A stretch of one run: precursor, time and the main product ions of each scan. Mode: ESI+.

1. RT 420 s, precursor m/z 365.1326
{"moz": [240.155,251.965,166.093,194.996,303.071,351.704,133.086,179.150,363.204,299.828,159.002,296.108,363.230,127.111],
 "I": [1.000,1.000,0.914,0.914,0.914,0.914,0.885,0.857,0.857,0.828,0.800,0.771,0.771,0.714]}

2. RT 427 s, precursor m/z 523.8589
{"moz": [89.059,133.087,223.146,475.305,227.142,303.143,130.130,507.536,180.145,234.074,319.235,505.246,259.080,234.037],
 "I": [1.000,0.889,0.889,0.778,0.756,0.756,0.733,0.711,0.689,0.689,0.689,0.689,0.644,0.622]}

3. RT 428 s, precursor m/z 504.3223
{"moz": [504.330,501.374,502.383,501.320,131.068,133.068,488.234,85.099,308.730,317.970,427.345,225.103,195.115,264.114],
 "I": [1.000,0.377,0.343,0.159,0.149,0.142,0.135,0.121,0.111,0.111,0.111,0.107,0.104,0.104]}

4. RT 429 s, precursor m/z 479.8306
{"moz": [166.091,87.050,283.172,226.123,89.059,284.145,133.086,421.246,474.201,186.960,330.307,455.259,211.100,251.169],
 "I": [1.000,0.932,0.886,0.818,0.796,0.796,0.750,0.727,0.727,0.705,0.705,0.705,0.659,0.659]}

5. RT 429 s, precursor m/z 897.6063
{"moz": [897.611,894.659,131.068,255.092,172.972,265.251,529.319,412.294,878.540,135.102,273.126,494.356,894.586,417.189],
 "I": [1.000,0.058,0.035,0.035,0.032,0.032,0.032,0.030,0.030,0.029,0.029,0.029,0.029,0.028]}

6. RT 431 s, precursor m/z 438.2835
{"moz": [438.289,365.160,393.208,166.096,133.087,329.685,117.094,223.154,265.258,107.083,188.079,222.149,233.063,376.326],
 "I": [1.000,0.173,0.173,0.154,0.150,0.150,0.145,0.140,0.140,0.135,0.135,0.135,0.135,0.131]}

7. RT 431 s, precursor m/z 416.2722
{"moz": [416.276,414.330,95.048,181.042,366.146,396.426,414.438,85.103,267.117,349.188,133.087,206.087,307.176,369.259],
 "I": [1.000,0.649,0.340,0.309,0.289,0.278,0.278,0.268,0.268,0.258,0.237,0.237,0.237,0.237]}

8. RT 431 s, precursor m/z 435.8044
{"moz": [133.084,111.121,183.084,329.172,166.087,265.109,417.332,413.298,415.191,421.296,154.020,210.115,141.159,221.121],
 "I": [1.000,0.539,0.449,0.423,0.410,0.410,0.410,0.397,0.397,0.397,0.385,0.385,0.372,0.372]}

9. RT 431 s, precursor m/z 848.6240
{"moz": [177.107,89.056,133.094,233.189,177.123,178.115,419.344,487.332,559.287,515.260,239.150,483.237,291.218,175.132],
 "I": [1.000,0.959,0.750,0.750,0.688,0.667,0.667,0.667,0.667,0.646,0.604,0.604,0.583,0.563]}

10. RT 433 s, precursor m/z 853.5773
{"moz": [853.584,767.010,554.373,438.284,533.235,163.127,329.237,852.023,266.161,293.210,381.186,627.038,651.889,666.445],
 "I": [1.000,0.393,0.330,0.322,0.322,0.295,0.295,0.286,0.277,0.250,0.250,0.250,0.241,0.241]}

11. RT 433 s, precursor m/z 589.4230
{"moz": [589.429,189.115,459.373,411.359,427.210,296.201,587.391,225.160,123.077,410.880,177.162,195.172,337.107,571.250],
 "I": [1.000,0.203,0.184,0.180,0.157,0.147,0.147,0.143,0.138,0.138,0.134,0.124,0.120,0.120]}

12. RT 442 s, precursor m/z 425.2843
{"moz": [425.286,392.772,93.067,263.144,347.321,359.178,271.233,283.165,288.907,308.020,288.877,283.269,362.298,215.050],
 "I": [1.000,0.019,0.019,0.018,0.016,0.016,0.014,0.014,0.014,0.014,0.013,0.012,0.012,0.011]}

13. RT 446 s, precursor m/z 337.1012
{"moz": [337.105,335.259,327.188,99.108,289.149,280.131,335.186,213.055,248.993,153.121,317.960,125.107,126.136],
 "I": [1.000,0.123,0.112,0.082,0.077,0.071,0.063,0.060,0.060,0.058,0.044,0.036,0.033]}

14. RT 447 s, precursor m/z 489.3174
{"moz": [489.321,89.062,329.226,254.136,293.213,486.303,177.106,127.147,174.079,259.170,382.805,333.186,85.099,133.085],
 "I": [1.000,0.198,0.108,0.105,0.105,0.105,0.102,0.099,0.093,0.093,0.093,0.089,0.086,0.086]}

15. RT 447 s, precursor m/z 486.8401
{"moz": [89.060,135.100,318.209,309.204,226.954,255.266,271.243,133.085,177.111,457.332,391.188,97.098,211.242,297.268],
 "I": [1.000,0.726,0.709,0.645,0.581,0.532,0.516,0.500,0.500,0.452,0.436,0.419,0.419,0.419]}

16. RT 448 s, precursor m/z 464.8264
{"moz": [351.194,298.171,210.120,117.096,351.703,133.083,240.232,93.094,344.344,427.370,127.153,85.101,377.214,287.147],
 "I": [1.000,0.913,0.891,0.869,0.826,0.783,0.761,0.739,0.717,0.717,0.696,0.674,0.674,0.630]}

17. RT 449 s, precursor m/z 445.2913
{"moz": [445.296,133.087,177.117,97.106,117.091,329.186,377.222,229.197,247.046,107.069,443.320,89.059,90.066,303.317],
 "I": [1.000,0.161,0.138,0.131,0.131,0.118,0.118,0.111,0.111,0.108,0.108,0.102,0.102,0.102]}

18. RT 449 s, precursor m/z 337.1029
{"moz": [337.107,219.067,101.054,335.142,335.186,164.904,217.047,251.018],
 "I": [1.000,0.204,0.190,0.184,0.156,0.122,0.122,0.075]}

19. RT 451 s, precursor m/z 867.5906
{"moz": [867.597,87.045,618.103,117.091,517.215,165.127,865.526,239.110,363.240,863.694,538.971,397.218,663.369,851.522],
 "I": [1.000,0.327,0.318,0.309,0.282,0.255,0.245,0.236,0.236,0.227,0.218,0.209,0.209,0.209]}

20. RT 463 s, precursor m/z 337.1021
{"moz": [337.105,133.082,180.111,107.065,150.071,319.314,335.186,295.156,318.315,269.138,310.953],
 "I": [1.000,0.131,0.103,0.095,0.087,0.083,0.083,0.075,0.056,0.052,0.040]}

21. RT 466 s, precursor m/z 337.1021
{"moz": [337.103,114.141,335.218,171.138,335.182,319.224],
 "I": [1.000,0.088,0.076,0.067,0.064,0.061]}

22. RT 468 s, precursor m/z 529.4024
{"moz": [529.404,197.163,89.055,179.107,450.385,449.388,486.889,161.133,293.134,459.773,80.948,293.216,398.906,337.102],
 "I": [1.000,0.158,0.134,0.124,0.124,0.115,0.115,0.110,0.110,0.110,0.105,0.100,0.091,0.086]}

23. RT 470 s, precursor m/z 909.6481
{"moz": [909.642,485.347,309.108,866.023,116.117,233.200,184.077,763.983,861.604,307.046,543.380,863.991,221.084,573.329],
 "I": [1.000,0.157,0.151,0.151,0.141,0.141,0.136,0.136,0.136,0.131,0.126,0.126,0.121,0.121]}

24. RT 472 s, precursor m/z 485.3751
{"moz": [485.379,193.082,482.392,406.356,476.153,368.283,195.129,206.880,308.182,405.363,241.097,480.662,461.189,483.215],
 "I": [1.000,0.155,0.155,0.144,0.139,0.134,0.128,0.128,0.128,0.123,0.118,0.107,0.102,0.096]}

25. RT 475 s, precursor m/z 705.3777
{"moz": [705.375,365.136,207.014,389.889,668.451,585.423,391.294,476.130,111.114,277.089,277.209,497.375,686.504,117.087],
 "I": [1.000,0.447,0.316,0.307,0.263,0.246,0.228,0.228,0.219,0.219,0.211,0.202,0.202,0.193]}

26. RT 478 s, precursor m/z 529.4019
{"moz": [395.873,210.926,467.320,89.057,125.058,193.123,321.171,324.785,486.836,507.689,239.159,291.197,189.244,244.093],
 "I": [1.000,0.549,0.549,0.490,0.490,0.490,0.490,0.471,0.431,0.431,0.412,0.412,0.392,0.373]}

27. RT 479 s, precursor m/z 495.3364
{"moz": [495.342,493.346,81.029,301.234,117.096,115.109,201.154,319.696,180.919,233.083,169.157,381.272,306.193,175.138],
 "I": [1.000,0.257,0.176,0.147,0.134,0.117,0.114,0.114,0.111,0.107,0.104,0.104,0.101,0.098]}

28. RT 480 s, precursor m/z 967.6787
{"moz": [967.687,116.120,163.881,797.223,905.065,917.546,926.659,258.001,492.686,501.294,717.508,582.816,545.031,393.184],
 "I": [1.000,0.087,0.085,0.082,0.077,0.074,0.069,0.064,0.064,0.064,0.062,0.059,0.056,0.054]}

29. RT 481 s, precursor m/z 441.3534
{"moz": [441.356,160.909,89.057,297.247,379.271,438.492,439.502,316.212,317.811,380.801,438.813,151.095,320.818,423.395],
 "I": [1.000,0.246,0.231,0.223,0.185,0.177,0.169,0.161,0.161,0.154,0.146,0.138,0.131,0.115]}

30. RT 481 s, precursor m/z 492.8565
{"moz": [115.117,175.135,289.227,313.992,365.141,490.213,117.089,251.059,97.104,375.202,422.830,184.077,428.962],
 "I": [1.000,0.784,0.757,0.703,0.676,0.676,0.648,0.648,0.514,0.514,0.514,0.351,0.324]}

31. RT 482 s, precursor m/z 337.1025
{"moz": [337.103,101.064,145.063,158.974,221.141,223.814,335.262,335.218],
 "I": [1.000,0.163,0.143,0.128,0.118,0.074,0.074,0.059]}

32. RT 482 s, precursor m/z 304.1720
{"moz": [113.059,202.004,106.970,125.093,289.277,304.171,215.895,132.985,114.064,245.876,116.973,261.918,279.921,196.866],
 "I": [1.000,0.310,0.256,0.256,0.248,0.248,0.225,0.202,0.194,0.155,0.147,0.147,0.147,0.140]}

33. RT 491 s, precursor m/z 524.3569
{"moz": [522.597,524.360,270.317,298.344,115.111,522.540,185.133,193.140,214.152,255.159,173.149,522.691,163.061,171.107],
 "I": [1.000,0.527,0.106,0.092,0.072,0.070,0.061,0.054,0.054,0.052,0.048,0.048,0.047,0.047]}

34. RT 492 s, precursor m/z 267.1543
{"moz": [227.257,139.129,249.154,228.158],
 "I": [1.000,0.846,0.846,0.692]}

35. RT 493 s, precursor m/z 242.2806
{"moz": [111.125,93.059,99.116],
 "I": [1.000,0.849,0.576]}

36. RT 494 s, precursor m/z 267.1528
{"moz": [267.154,158.082,101.070,249.110],
 "I": [1.000,0.250,0.221,0.125]}

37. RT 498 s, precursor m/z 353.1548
{"moz": [353.159,339.285,309.824,331.314,351.219,203.130,222.916,351.151,216.924,313.301,278.869,85.101,351.185],
 "I": [1.000,0.234,0.201,0.201,0.175,0.169,0.169,0.169,0.149,0.149,0.136,0.117,0.104]}

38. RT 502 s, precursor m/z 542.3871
{"moz": [173.152,81.031,101.097,175.132,429.288,409.088,496.328,115.073,115.113,117.089,99.080,214.153,173.061,174.157],
 "I": [1.000,0.720,0.530,0.492,0.311,0.273,0.265,0.258,0.258,0.242,0.235,0.235,0.220,0.220]}

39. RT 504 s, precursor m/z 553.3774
{"moz": [553.380,551.628,550.629,115.111,102.100,135.097,117.089,174.155,175.132,232.210,249.197,337.084,173.152,367.454],
 "I": [1.000,0.259,0.252,0.129,0.108,0.105,0.101,0.101,0.098,0.098,0.098,0.098,0.094,0.091]}

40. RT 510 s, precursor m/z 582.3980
{"moz": [582.403,173.153,115.112,580.428,175.135,579.019,118.096,159.137,243.177,580.055,272.189,571.911,116.117,117.094],
 "I": [1.000,0.251,0.207,0.106,0.071,0.067,0.065,0.063,0.063,0.063,0.061,0.061,0.060,0.060]}

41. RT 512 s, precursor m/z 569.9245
{"moz": [117.092,173.155,115.112,233.173,175.135,231.195,243.180,101.098,116.114,214.158,543.646,387.248,251.195,311.212],
 "I": [1.000,0.979,0.959,0.493,0.385,0.365,0.338,0.250,0.243,0.243,0.243,0.236,0.230,0.223]}

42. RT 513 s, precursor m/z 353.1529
{"moz": [353.157,124.111,335.237,351.185,351.211],
 "I": [1.000,0.248,0.113,0.113,0.090]}

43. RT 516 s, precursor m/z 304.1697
{"moz": [113.059,114.060,162.910,240.855,127.108,177.050,236.015,164.909,177.002,235.890,184.883,258.887,285.270,233.897],
 "I": [1.000,0.422,0.320,0.250,0.234,0.234,0.188,0.180,0.180,0.180,0.164,0.141,0.141,0.133]}

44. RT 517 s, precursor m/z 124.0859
{"moz": [124.087,121.902],
 "I": [1.000,0.127]}

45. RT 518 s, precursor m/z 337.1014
{"moz": [337.106,252.975,207.100,151.092,235.126,319.282,300.804,137.093,335.182,335.142,134.106,196.107],
 "I": [1.000,0.109,0.097,0.074,0.071,0.071,0.068,0.065,0.059,0.056,0.053,0.018]}

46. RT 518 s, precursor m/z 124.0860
{"moz": [124.086,123.092,124.040],
 "I": [1.000,0.105,0.091]}

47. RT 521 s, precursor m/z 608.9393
{"moz": [173.154,115.112,231.194,369.259,243.175,608.947,563.378,117.092,272.195,174.159,81.030,191.161,600.446,233.172],
 "I": [1.000,0.507,0.346,0.327,0.304,0.278,0.256,0.252,0.218,0.214,0.211,0.207,0.207,0.199]}

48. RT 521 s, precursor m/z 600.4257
{"moz": [173.153,117.091,233.174,115.112,231.193,81.029,175.131,292.224,101.094,307.252,191.163,116.113,185.129,243.195],
 "I": [1.000,0.387,0.344,0.264,0.249,0.213,0.205,0.185,0.133,0.128,0.126,0.120,0.110,0.108]}

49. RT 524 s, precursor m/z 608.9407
{"moz": [173.153,115.112,231.196,429.280,117.093,116.117,605.510,563.378,600.427,369.255,214.156,234.178,117.074,564.397],
 "I": [1.000,0.742,0.468,0.333,0.306,0.301,0.280,0.269,0.269,0.263,0.253,0.220,0.215,0.215]}

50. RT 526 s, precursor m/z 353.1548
{"moz": [353.159,351.290,185.087,351.219,141.091,328.064,299.191,151.071,190.905,80.946,350.194,337.217],
 "I": [1.000,0.302,0.295,0.295,0.248,0.240,0.194,0.171,0.163,0.147,0.147,0.101]}

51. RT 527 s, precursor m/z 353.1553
{"moz": [353.156,318.198,175.137,115.967,167.178,115.079,175.158,351.219,351.252,351.159,226.945,297.281],
 "I": [1.000,0.345,0.327,0.273,0.264,0.245,0.218,0.218,0.200,0.164,0.155,0.055]}

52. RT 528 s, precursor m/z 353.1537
{"moz": [353.157,237.042,101.062,149.095,351.227,273.067,337.096,351.197,230.157,283.156,239.930,215.065],
 "I": [1.000,0.201,0.194,0.188,0.160,0.153,0.153,0.139,0.125,0.118,0.104,0.097]}

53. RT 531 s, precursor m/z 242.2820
{"moz": [242.282,241.108,241.088,241.159,241.060,242.128,241.215],
 "I": [1.000,0.667,0.368,0.250,0.201,0.146,0.139]}

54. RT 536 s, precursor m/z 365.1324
{"moz": [365.134,243.101,363.228,363.168,250.138,349.194],
 "I": [1.000,0.280,0.240,0.216,0.184,0.152]}

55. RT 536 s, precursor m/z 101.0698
{"moz": [101.071,101.042],
 "I": [1.000,0.205]}

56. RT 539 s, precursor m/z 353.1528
{"moz": [353.154,265.251,351.218,210.082,351.167,173.153,351.132],
 "I": [1.000,0.243,0.171,0.150,0.150,0.143,0.143]}

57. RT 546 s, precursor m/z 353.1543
{"moz": [353.156,351.215,338.354,268.002,327.252,226.117,341.409,172.846],
 "I": [1.000,0.356,0.200,0.183,0.122,0.104,0.104,0.052]}

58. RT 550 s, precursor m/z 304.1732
{"moz": [113.058,251.912,113.079,262.908,288.248,80.944,179.905,114.066,279.904,218.019,287.145,287.235,114.959,192.880],
 "I": [1.000,0.236,0.206,0.206,0.194,0.188,0.170,0.158,0.158,0.133,0.127,0.103,0.091,0.091]}

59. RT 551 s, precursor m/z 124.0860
{"moz": [124.086,88.969],
 "I": [1.000,0.116]}

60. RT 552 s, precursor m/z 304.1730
{"moz": [113.060,245.883,193.068,263.898,246.889,257.144,234.903,259.064,114.064,237.849],
 "I": [1.000,0.260,0.252,0.235,0.177,0.168,0.151,0.151,0.134,0.067]}

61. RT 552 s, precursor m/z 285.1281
{"moz": [285.132,192.875,95.085,267.162,263.894],
 "I": [1.000,0.358,0.312,0.303,0.239]}

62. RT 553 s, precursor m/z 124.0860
{"moz": [124.086,105.955],
 "I": [1.000,0.114]}

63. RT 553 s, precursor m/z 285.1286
{"moz": [285.130,240.235,251.201,269.132,232.219,113.055,279.908,228.872,280.902,267.198,282.868,217.082,160.187,196.180],
 "I": [1.000,0.174,0.168,0.168,0.153,0.142,0.142,0.121,0.111,0.084,0.079,0.068,0.032,0.032]}

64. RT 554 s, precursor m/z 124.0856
{"moz": [124.086,123.092,124.040],
 "I": [1.000,0.199,0.153]}

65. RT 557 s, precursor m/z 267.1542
{"moz": [267.155,123.079,139.108,209.114],
 "I": [1.000,0.281,0.254,0.211]}

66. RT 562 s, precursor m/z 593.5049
{"moz": [593.510,310.311,283.269,506.331,279.148,426.885,99.080,545.383,321.124,390.944,286.810,291.218,445.286,338.105],
 "I": [1.000,0.204,0.135,0.135,0.127,0.114,0.106,0.106,0.102,0.094,0.090,0.090,0.090,0.086]}

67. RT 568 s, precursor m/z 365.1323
{"moz": [365.136,90.979,205.122,197.082,307.155,309.123,227.089,80.951,243.093,207.892,363.178,307.197,226.948,363.210],
 "I": [1.000,0.181,0.118,0.109,0.087,0.081,0.078,0.072,0.069,0.065,0.062,0.059,0.056,0.056]}

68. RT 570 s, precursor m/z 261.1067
{"moz": [166.096,207.140,173.137,183.173,136.967],
 "I": [1.000,0.800,0.486,0.229,0.171]}

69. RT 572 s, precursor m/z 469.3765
{"moz": [469.383,133.087,96.919,233.079,424.362,287.170,267.016,450.994,467.381,334.960,234.897,383.296,339.208,242.261],
 "I": [1.000,0.260,0.214,0.214,0.214,0.198,0.176,0.168,0.160,0.153,0.145,0.145,0.137,0.115]}

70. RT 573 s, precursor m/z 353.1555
{"moz": [353.157,351.212,190.902,351.174,284.814,241.837],
 "I": [1.000,0.229,0.174,0.139,0.104,0.097]}

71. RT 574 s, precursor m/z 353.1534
{"moz": [353.158,351.212,216.927,103.074,226.954,217.076,337.169,314.956],
 "I": [1.000,0.729,0.221,0.205,0.148,0.139,0.123,0.049]}

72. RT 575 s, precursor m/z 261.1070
{"moz": [261.108,127.075,244.146,191.897],
 "I": [1.000,0.244,0.200,0.156]}

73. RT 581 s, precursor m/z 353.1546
{"moz": [353.154,351.214,307.218,351.129,90.979,216.036,276.047,311.920,215.059,335.244,307.843,306.670,347.200],
 "I": [1.000,0.510,0.166,0.166,0.159,0.159,0.159,0.138,0.131,0.117,0.110,0.097,0.041]}

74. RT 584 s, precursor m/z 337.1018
{"moz": [337.105,133.089,335.183,243.848,335.110,200.877,155.911,319.186,321.260,213.192],
 "I": [1.000,0.076,0.070,0.052,0.046,0.044,0.038,0.038,0.034,0.012]}

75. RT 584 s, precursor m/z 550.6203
{"moz": [550.626,298.345,113.135,115.113,254.282,412.266,299.347,347.274,305.138,196.141,226.951,133.087,236.093,548.351],
 "I": [1.000,0.276,0.250,0.197,0.191,0.164,0.158,0.158,0.151,0.138,0.132,0.125,0.125,0.125]}

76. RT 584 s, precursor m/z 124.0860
{"moz": [124.086,98.036],
 "I": [1.000,0.132]}

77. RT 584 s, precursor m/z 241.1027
{"moz": [241.103,207.140,136.060,198.129,102.092],
 "I": [1.000,0.219,0.177,0.160,0.050]}

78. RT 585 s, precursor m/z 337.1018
{"moz": [337.105,202.994,335.188,153.092,321.232,335.223,319.293,112.059,249.720,280.141,335.310],
 "I": [1.000,0.072,0.072,0.054,0.054,0.054,0.052,0.047,0.043,0.036,0.034]}

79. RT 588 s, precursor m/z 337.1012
{"moz": [337.103,335.195,152.105,154.047,189.135,335.303,333.955],
 "I": [1.000,0.119,0.069,0.061,0.056,0.038,0.025]}

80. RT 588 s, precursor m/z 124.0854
{"moz": [124.087,84.079],
 "I": [1.000,0.036]}

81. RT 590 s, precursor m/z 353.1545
{"moz": [353.156,90.973,216.927,351.215,243.245,273.041],
 "I": [1.000,0.211,0.148,0.148,0.047,0.047]}

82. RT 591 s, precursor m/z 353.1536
{"moz": [353.156,175.137,252.067,82.949,351.211,184.883,216.930,340.887,351.126,306.144,350.279,295.051],
 "I": [1.000,0.395,0.263,0.254,0.237,0.228,0.193,0.193,0.167,0.132,0.123,0.114]}

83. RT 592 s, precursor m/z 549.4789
{"moz": [549.483,298.346,299.349,266.135,539.503,304.133,414.015,175.137,184.886,234.041,255.051,234.020,377.242,249.163],
 "I": [1.000,0.473,0.250,0.241,0.241,0.205,0.205,0.196,0.196,0.196,0.196,0.188,0.188,0.179]}

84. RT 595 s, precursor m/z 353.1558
{"moz": [353.155,216.921,351.211,175.069,218.908,101.103],
 "I": [1.000,0.237,0.166,0.151,0.144,0.101]}

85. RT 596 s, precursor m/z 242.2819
{"moz": [242.283,107.967],
 "I": [1.000,0.056]}

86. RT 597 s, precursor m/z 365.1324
{"moz": [365.134,231.101,243.102,298.964,226.918,226.942,363.211,296.249,362.289],
 "I": [1.000,0.261,0.261,0.198,0.180,0.171,0.171,0.162,0.090]}

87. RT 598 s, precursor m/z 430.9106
{"moz": [226.951,158.962,252.134,429.295,292.934,328.161,363.928,90.979,306.901,256.906,333.210,348.827,186.901,315.809],
 "I": [1.000,0.327,0.294,0.203,0.196,0.177,0.177,0.170,0.157,0.150,0.150,0.150,0.144,0.144]}

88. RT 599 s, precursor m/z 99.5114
{"moz": [88.022,88.001,97.027,98.007,97.009,79.999,79.019,90.945,74.934,76.930,87.000,80.993],
 "I": [1.000,0.549,0.549,0.521,0.479,0.437,0.423,0.394,0.366,0.366,0.366,0.352]}

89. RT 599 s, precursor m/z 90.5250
{"moz": [88.022,79.019,82.019],
 "I": [1.000,0.731,0.343]}

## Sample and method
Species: Homo sapiens
Instrument: maXis
Material: skin swab, armpit
Time: Week 4
Clinical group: healthy
Method: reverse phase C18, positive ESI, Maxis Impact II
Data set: Lululemon clothes study
